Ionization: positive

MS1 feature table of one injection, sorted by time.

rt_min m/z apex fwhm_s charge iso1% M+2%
4.53 172.006 1.0e1 5 - - -
4.53 153.020 6.1e0 5 - - -
4.55 139.976 1.2e1 6 - - -
4.56 155.008 3.1e1 3 - - -
4.56 145.939 6.1e0 5 - - -
4.57 423.133 7.1e0 5 - - -
4.57 185.994 1.3e1 5 - - -
4.57 100.507 6.1e0 6 - - -
4.58 102.096 2.6e1 29 - - -
4.58 112.968 6.1e0 4 - - -
4.59 787.230 3.1e1 4 - - -
4.61 171.998 6.1e0 3 - - -
4.62 114.976 1.1e1 5 - - -
4.63 581.157 3.8e1 4 - - -
4.63 370.253 1.9e1 3 - - -
4.63 110.025 1.2e1 5 - - -
4.63 626.213 1.1e1 4 - - -
4.63 115.967 8.8e0 3 - - -
4.63 145.927 6.1e0 7 - - -
4.63 142.966 6.2e0 8 - - -
4.64 543.188 3.4e1 3 - - -
4.64 193.090 1.5e1 4 - - -
4.64 500.278 8.1e0 4 - - -
4.64 102.014 6.1e0 5 - - -
4.65 468.246 3.9e1 3 - - -
4.65 137.069 2.7e1 4 - - -
4.65 186.966 2.4e1 6 - - -
4.65 701.206 6.1e0 3 - - -
4.66 107.067 5.1e0 6 - - -
4.67 477.075 7.1e0 5 - - -
4.68 531.178 7.1e0 3 - - -
4.69 155.004 3.0e1 5 - - -
4.69 115.974 1.1e1 5 - - -
4.70 128.955 2.3e1 5 - - -
4.71 445.127 8.1e0 2 - - -
4.73 448.109 3.6e1 3 - - -
4.73 735.929 2.0e1 4 - - -
4.73 169.985 1.0e1 5 - - -
4.74 128.958 3.7e1 9 - - -
4.74 669.191 1.0e1 2 - - -
